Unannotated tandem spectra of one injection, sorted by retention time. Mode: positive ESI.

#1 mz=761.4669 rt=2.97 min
375.213(25.5)
377.228(56.6)
379.242(20.0)
391.208(100.0)
392.210(23.0)
393.223(72.6)
394.226(18.3)
395.239(42.7)
407.202(28.0)
409.218(45.3)

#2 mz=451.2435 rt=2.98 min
237.109(34.5)
247.093(41.6)
315.196(28.5)
373.190(33.4)
375.212(57.9)
377.228(34.5)
391.174(26.3)
391.206(68.8)
393.223(26.1)
449.212(100.0)

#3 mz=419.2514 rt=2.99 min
109.096(16.9)
183.097(13.3)
271.163(24.9)
273.102(18.6)
301.212(13.9)
347.701(13.9)
361.241(13.6)
401.275(13.8)
417.179(18.4)
417.222(100.0)

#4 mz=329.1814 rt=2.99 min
109.104(82.1)
151.108(64.1)
191.113(100.0)
207.114(63.2)
251.119(73.5)
271.160(59.8)
272.172(63.2)
285.182(59.8)
313.175(73.5)
327.161(65.8)

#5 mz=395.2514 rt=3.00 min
251.123(15.9)
299.199(14.2)
317.212(17.3)
343.187(11.1)
359.221(18.1)
361.196(34.9)
362.200(12.7)
363.212(48.9)
393.150(14.6)
393.223(100.0)

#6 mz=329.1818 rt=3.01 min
124.013(54.7)
168.083(59.3)
222.105(92.6)
235.122(59.3)
239.133(59.3)
243.099(55.6)
271.167(100.0)
291.162(59.3)
295.153(61.1)
313.176(96.4)

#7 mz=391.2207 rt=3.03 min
304.162(15.7)
315.191(19.9)
333.205(31.2)
343.186(48.8)
357.164(23.6)
359.181(73.9)
361.200(55.9)
363.212(22.1)
373.198(25.9)
389.191(100.0)

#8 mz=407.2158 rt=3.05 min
131.082(31.6)
247.132(57.2)
329.172(76.0)
331.187(29.3)
373.158(28.8)
375.179(61.3)
377.189(38.7)
405.191(35.7)
405.220(61.1)
405.258(100.0)

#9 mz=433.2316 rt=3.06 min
109.099(100.0)
173.097(56.8)
265.100(59.7)
345.203(64.8)
355.193(82.9)
357.202(58.5)
371.208(61.3)
377.217(55.1)
403.207(71.0)
405.223(90.3)

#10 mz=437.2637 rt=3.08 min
359.219(30.4)
361.231(62.6)
362.237(31.4)
379.210(33.1)
393.223(34.1)
405.222(100.0)
406.228(72.5)
419.245(35.0)
434.219(29.2)
435.233(78.0)

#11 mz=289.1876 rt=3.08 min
109.064(50.2)
131.081(38.8)
137.093(38.1)
145.100(43.4)
187.107(33.8)
212.152(34.9)
213.125(34.9)
233.117(100.0)
273.182(33.8)
287.161(37.4)

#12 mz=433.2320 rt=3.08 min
163.070(58.7)
261.184(63.4)
293.135(55.1)
345.198(74.2)
359.215(59.3)
373.195(72.4)
399.257(72.4)
401.197(65.8)
405.225(98.2)
431.202(100.0)

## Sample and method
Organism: Cyanobacteria
Acquired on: maXis
Preparation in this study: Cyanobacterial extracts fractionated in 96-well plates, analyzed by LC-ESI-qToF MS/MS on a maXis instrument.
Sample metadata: method: LC-ESI-qToF MS/MS, maXis
Data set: Cyanobacteria
MassIVE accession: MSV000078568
